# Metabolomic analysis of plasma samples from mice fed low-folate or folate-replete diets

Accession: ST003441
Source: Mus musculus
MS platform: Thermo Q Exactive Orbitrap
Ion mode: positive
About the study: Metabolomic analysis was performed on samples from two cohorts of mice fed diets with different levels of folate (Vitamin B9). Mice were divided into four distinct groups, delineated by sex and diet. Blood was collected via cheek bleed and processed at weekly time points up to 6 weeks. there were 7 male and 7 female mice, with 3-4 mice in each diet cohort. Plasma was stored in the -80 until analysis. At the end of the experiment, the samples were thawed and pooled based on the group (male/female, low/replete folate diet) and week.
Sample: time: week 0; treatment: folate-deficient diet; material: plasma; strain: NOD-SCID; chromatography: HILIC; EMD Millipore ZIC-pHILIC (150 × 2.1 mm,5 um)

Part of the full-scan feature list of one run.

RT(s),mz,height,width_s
458,963.471,3.5e5,15
458,230.113,1.9e5,14
458,167.056,1.6e5,9
458,378.084,1.3e5,6
458,107.632,1.2e5,6
459,213.123,5.0e5,30
459,212.104,4.4e5,26
459,872.125,4.3e5,7
459,872.227,3.6e5,25
459,963.694,3.0e5,18
459,895.434,3.0e5,5
459,175.058,2.5e5,7
459,188.103,1.6e5,8
459,136.080,1.4e5,12
460,141.066,3.1e5,24
460,231.170,2.8e5,15
460,252.048,1.4e5,19
461,255.134,1.1e6,14
461,797.248,1.0e6,18
461,226.045,7.6e5,18
461,893.575,7.1e5,37
461,269.149,6.3e5,15
461,970.031,6.0e5,18
461,137.060,4.6e5,12
461,91.054,4.1e5,18
461,182.072,3.9e5,6
461,781.879,3.4e5,8
461,113.035,2.2e5,11
461,107.632,1.6e5,11
461,145.086,1.5e5,8
461,123.117,1.0e5,8
462,970.919,1.1e6,14
462,204.063,5.1e5,11
462,781.503,2.9e5,7
462,183.078,2.5e5,12
462,212.177,2.3e5,55
462,241.116,1.8e5,9
462,89.618,1.5e5,8
463,969.139,1.2e6,14
463,873.228,1.1e6,6
463,783.757,8.7e5,27
463,95.049,3.3e5,13
463,807.276,3.2e5,18
463,129.064,1.6e5,13
463,86.951,1.6e5,26
463,289.139,1.4e5,11
465,968.138,1.2e6,6
465,871.925,9.3e5,12
465,118.065,7.4e5,14
465,144.096,4.8e5,13
465,121.065,4.7e5,13
465,173.081,4.3e5,14
465,124.039,2.6e5,11
465,129.092,2.4e5,13
465,256.081,2.2e5,8
465,107.595,1.5e5,15
465,795.847,1.3e5,9
466,783.507,8.3e5,26
466,871.625,4.6e5,13
466,966.915,2.6e5,9
466,128.071,1.8e5,12
466,107.049,1.7e5,8
466,194.113,1.6e5,6
466,155.071,1.3e5,9
466,90.066,1.0e5,13
467,875.131,7.8e5,7
467,212.106,5.7e5,26
467,794.299,5.0e5,6
467,236.072,4.5e5,57
467,190.144,2.6e5,7
467,223.108,2.2e5,12
467,967.248,1.8e5,13
468,969.250,7.3e5,14
468,971.141,5.6e5,22
468,784.132,4.3e5,22
468,274.111,2.9e5,17
468,214.118,1.9e5,9
469,74.096,1.7e5,86
469,245.149,1.5e5,12
471,180.069,5.6e5,15
471,115.050,4.6e5,15
471,896.141,3.3e5,12
471,134.081,2.8e5,13
472,874.930,6.0e5,18
472,972.696,5.1e5,13
472,875.828,4.5e5,21
472,162.095,3.1e5,11
473,972.368,7.8e5,19
473,130.050,4.5e5,15
473,871.526,4.4e5,7
473,133.061,3.6e5,18
473,874.228,3.4e5,20
473,736.064,3.3e5,9
474,875.331,9.9e5,14
474,972.254,9.0e5,5
474,874.028,6.7e5,21
474,794.390,6.2e5,25
474,783.381,5.9e5,31
474,874.131,4.1e5,11
474,973.029,3.8e5,18
474,168.138,2.1e5,27
475,971.030,1.1e6,13
475,875.530,5.9e5,27
475,966.806,5.8e5,13
476,871.826,6.6e5,18
476,875.729,5.3e5,12
476,148.097,5.0e5,14
476,102.091,4.9e5,13
476,85.028,4.1e5,11
476,218.113,3.3e5,17
476,212.081,2.3e5,38
476,735.395,2.1e5,18
476,115.087,2.0e5,11
476,111.055,1.9e5,12
478,875.431,9.0e5,15
478,784.006,8.3e5,6
478,970.030,8.1e5,4
478,875.629,7.1e5,17
478,794.116,5.7e5,14
478,969.362,5.6e5,22
478,262.128,3.3e5,17
478,794.026,3.1e5,13
478,968.027,2.7e5,34
478,758.530,2.1e5,8
479,972.478,7.6e5,12
479,764.118,7.4e5,7
479,162.099,7.3e5,9
479,187.126,4.8e5,59
479,331.161,4.5e5,12
479,794.570,4.4e5,13
479,103.039,4.1e5,9
479,128.953,3.7e5,25
479,257.149,2.6e5,32
479,123.040,2.6e5,91
479,242.113,2.3e5,13
480,676.128,8.9e5,6
480,875.030,7.1e5,28
480,963.464,3.3e5,9
481,743.591,6.1e5,7
481,194.118,5.0e5,92
481,190.118,4.4e5,9
481,875.928,3.3e5,17
481,193.134,1.7e5,24
482,871.627,5.2e5,5
482,870.702,5.1e5,12
482,445.164,3.4e5,50
482,260.074,2.3e5,13
484,783.881,9.0e5,28
484,743.840,6.2e5,12
484,676.173,5.0e5,7
484,735.729,3.4e5,20
484,870.989,3.0e5,8
484,140.118,1.9e5,20
485,875.230,9.9e5,11
485,676.037,8.9e5,20
485,870.420,2.6e5,9
485,927.572,2.2e5,5
485,423.182,2.2e5,55
486,315.082,1.0e6,12
486,676.265,5.1e5,7
486,794.208,4.7e5,26
487,782.674,7.9e5,9
487,158.081,3.3e5,12
487,206.045,3.2e5,21
487,275.074,2.0e5,7
488,129.102,7.4e5,11
488,70.065,4.8e5,14
488,213.063,3.6e5,12
488,176.105,2.8e5,11
488,386.195,2.1e5,6
488,929.360,2.0e5,9
488,735.396,2.0e5,6
488,140.107,1.6e5,6
488,972.033,1.5e5,8
489,871.724,4.8e5,8
489,790.275,2.3e5,9
489,385.128,2.2e5,11
489,219.071,2.0e5,7
491,708.372,8.8e5,27
491,826.101,5.7e5,13
491,414.226,4.3e5,12
491,874.813,3.8e5,20
491,225.121,3.6e5,11
491,764.369,2.4e5,13
491,365.173,2.2e5,8
493,782.727,7.4e5,13
493,826.324,6.7e5,8
493,646.906,4.5e5,17
493,828.549,3.6e5,57
493,826.156,3.2e5,18
493,619.950,2.4e5,8
493,84.081,2.2e5,12
493,707.038,2.1e5,9
494,708.230,7.5e5,28
494,782.619,2.9e5,11
494,707.513,2.8e5,11
494,875.725,1.9e5,9
495,646.776,5.0e5,7
495,674.807,2.5e5,18
495,74.024,2.0e5,6
495,197.129,2.0e5,7
497,743.741,8.2e5,9
497,289.150,7.9e5,9
497,676.219,7.6e5,24
497,244.129,5.7e5,24
497,826.378,4.9e5,13
497,742.188,4.2e5,18
497,874.517,3.8e5,13
497,261.144,2.6e5,11
497,803.173,2.6e5,11
498,708.420,7.0e5,25
498,172.067,3.4e5,9
498,707.134,3.3e5,11
498,825.933,2.6e5,15
499,874.751,6.8e5,7
499,676.082,6.3e5,37
499,676.264,6.3e5,7
499,676.174,5.9e5,12
499,646.949,4.3e5,7
499,646.643,4.2e5,11
499,853.370,3.3e5,14
499,853.431,2.8e5,13
499,758.830,2.0e5,14
499,975.207,1.5e5,9
500,646.817,6.7e5,9
500,743.490,4.7e5,15
500,676.311,3.5e5,22
501,826.099,6.2e5,5
501,988.589,3.7e5,25
501,343.161,3.7e5,19
501,743.942,3.3e5,15
501,100.076,2.9e5,15
501,212.999,2.7e5,7
501,357.092,2.7e5,12
501,853.746,2.4e5,8
501,259.129,1.9e5,9
501,783.255,1.8e5,15
501,289.139,1.6e5,6
501,246.181,1.5e5,6
502,708.277,1.0e6,20
502,743.840,6.3e5,18
502,674.944,4.5e5,15
502,269.111,3.3e5,8
502,803.289,3.2e5,29
502,989.033,3.0e5,8
502,646.688,3.0e5,6
502,707.421,2.8e5,8
502,927.239,2.6e5,22
502,710.324,2.5e5,7
502,136.022,1.6e5,28
504,277.089,9.9e5,12
504,853.556,4.8e5,7
504,706.751,3.3e5,9
504,708.563,3.0e5,19
504,910.261,2.6e5,13
504,781.302,2.6e5,8
504,520.274,2.4e5,15
505,205.068,9.5e5,12
505,743.641,9.4e5,26
505,743.691,6.8e5,9
505,243.145,6.6e5,11
505,334.139,6.2e5,12
505,708.134,5.6e5,15
505,302.087,5.3e5,11
505,853.493,4.7e5,14
505,758.883,4.5e5,14
505,184.064,3.8e5,11
505,169.036,3.5e5,11
505,676.400,3.0e5,22
505,742.239,2.9e5,9
505,317.174,2.8e5,16
505,784.135,2.0e5,11
506,743.791,6.8e5,18
506,742.139,3.7e5,11
506,348.176,3.2e5,21
506,988.700,3.2e5,34
506,989.144,2.5e5,11
506,269.040,2.1e5,5
507,676.083,7.7e5,12
507,271.092,5.4e5,9
507,247.057,5.3e5,8
507,203.103,3.8e5,20
507,875.129,2.7e5,12
507,188.103,2.7e5,8
507,383.204,2.3e5,12
507,783.378,1.6e5,7
508,675.989,7.2e5,12
508,646.775,6.9e5,6
508,181.033,6.9e5,14
508,646.731,5.6e5,9
508,708.515,4.9e5,20
508,139.050,4.8e5,12
508,646.906,4.0e5,9
508,260.124,3.6e5,20
508,742.340,3.6e5,7
508,988.810,3.5e5,29
508,219.134,3.2e5,8
508,774.218,3.1e5,7
508,910.328,2.8e5,16
508,235.092,2.2e5,8
508,673.537,2.1e5,11
509,127.050,1.1e6,11
509,708.325,1.0e6,12
509,782.882,8.4e5,8
509,929.301,4.2e5,16
509,874.693,3.9e5,9
509,674.853,3.5e5,12
509,646.861,3.4e5,29
509,708.039,2.6e5,12
509,929.112,2.5e5,9
509,143.118,1.8e5,7
511,826.267,6.2e5,28
511,782.832,5.0e5,29
511,803.465,3.3e5,21
511,889.828,2.5e5,8
512,176.128,9.9e5,11
512,262.128,8.6e5,9
512,782.780,6.5e5,20
512,708.181,6.5e5,27
512,203.015,5.6e5,16
512,758.717,3.9e5,8
512,781.144,3.1e5,12
512,871.728,2.0e5,11
513,853.432,7.9e5,4
513,148.097,5.9e5,11
513,803.228,5.0e5,6
513,126.091,3.0e5,13
513,929.175,2.7e5,22
513,219.027,2.7e5,14
513,676.037,2.6e5,6
513,258.110,2.5e5,11
513,275.124,1.4e5,9
513,123.055,1.4e5,23
514,132.066,8.0e5,12
514,744.489,4.1e5,9
514,743.994,2.3e5,12
514,651.145,2.2e5,11
514,988.922,2.2e5,17
514,230.122,1.8e5,17
514,313.175,1.7e5,19
514,202.180,1.6e5,16
514,193.134,1.4e5,19
514,811.667,1.4e5,6
515,669.179,7.0e5,21
515,743.693,6.1e5,11
515,823.013,3.5e5,12
515,825.992,3.3e5,9
515,853.682,2.7e5,12
515,873.226,2.2e5,12
515,255.134,2.1e5,13
515,781.249,2.1e5,8
515,652.151,1.9e5,8
515,400.244,1.8e5,21
515,186.124,1.7e5,17
516,826.214,6.1e5,7
516,853.304,3.7e5,12
516,129.066,3.3e5,10
516,87.399,3.3e5,53
516,126.895,2.9e5,13
516,385.003,2.7e5,19
516,124.897,2.5e5,13
516,159.051,2.5e5,8
516,318.938,2.1e5,5
516,681.948,1.9e5,12
518,295.128,9.3e5,9
518,146.081,4.8e5,14
518,743.490,4.0e5,8
518,212.013,3.6e5,28
518,781.814,3.1e5,16
518,252.144,2.3e5,10
518,147.076,1.6e5,5
519,322.106,5.1e5,10
519,248.113,4.4e5,12
519,313.983,3.3e5,8
519,853.617,2.8e5,12
519,676.400,2.2e5,9
519,142.086,1.8e5,17
519,332.097,1.4e5,7
519,332.134,1.4e5,5
520,743.589,4.9e5,6
520,874.811,3.6e5,17
520,929.364,3.5e5,7
520,147.040,3.4e5,7
520,100.076,1.3e5,8
521,380.048,1.1e6,9
521,490.120,6.0e5,10
521,379.051,2.3e5,7
521,989.034,2.2e5,14
521,398.058,2.0e5,5
521,156.066,1.2e5,6
522,489.124,3.1e5,10
522,173.154,1.5e5,6
523,751.544,2.9e5,14
525,715.062,1.2e6,9
525,446.053,1.0e6,9
525,444.056,8.3e5,8
525,501.054,7.0e5,9
525,709.071,6.8e5,8
525,336.053,5.7e5,8
525,177.043,5.0e5,8
